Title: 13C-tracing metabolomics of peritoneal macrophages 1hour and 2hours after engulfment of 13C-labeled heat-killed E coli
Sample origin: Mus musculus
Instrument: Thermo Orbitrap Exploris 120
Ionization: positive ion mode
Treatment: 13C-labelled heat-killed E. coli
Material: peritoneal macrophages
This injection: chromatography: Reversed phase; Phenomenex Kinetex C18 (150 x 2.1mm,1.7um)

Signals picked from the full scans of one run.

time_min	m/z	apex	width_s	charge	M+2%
0.61	218.114	3.4e5	2	-	-
0.61	93.065	2.9e5	1	-	-
0.61	142.026	2.9e5	2	-	-
0.61	274.187	2.6e5	1	-	-
0.61	137.074	2.4e5	1	-	-
0.61	217.082	2.1e5	1	-	-
0.61	221.077	1.7e5	1	-	-
0.61	229.080	1.6e5	1	-	-
0.61	151.048	1.6e5	1	-	-
0.61	152.032	1.5e5	1	-	-
0.61	207.014	1.5e5	1	-	-
0.61	275.135	1.5e5	1	-	-
0.61	116.034	1.4e5	1	-	-
0.61	174.075	1.4e5	1	-	-
0.61	403.029	1.3e5	2	-	-
0.61	185.032	1.3e5	1	-	-
0.61	88.039	1.2e5	1	-	-
0.61	262.103	1.2e5	2	-	-
0.61	135.067	1.0e5	1	-	-
0.61	150.000	9.8e4	1	-	-
0.61	163.978	9.7e4	1	-	-
0.61	216.063	7.3e4	1	-	-
0.61	193.983	7.0e4	1	-	-
0.61	269.973	6.4e4	1	-	-
0.61	305.949	6.2e4	1	-	-
0.61	381.047	5.9e4	1	-	-
0.61	297.117	5.4e4	1	-	-
0.61	360.180	5.3e4	1	-	-
0.61	290.182	5.0e4	2	-	-
0.61	139.580	4.7e4	1	-	-
0.61	108.084	5.4e5	1	-	-
0.61	289.945	4.3e5	1	-	-
0.61	185.960	3.7e5	1	-	-
0.61	253.008	3.0e5	2	-	-
0.61	124.079	2.1e5	1	-	-
0.61	227.944	2.1e5	2	-	-
0.61	297.967	2.0e5	1	-	-
0.61	176.103	1.9e5	1	-	-
0.61	248.124	1.9e5	2	-	-
0.61	102.055	1.6e5	2	-	-
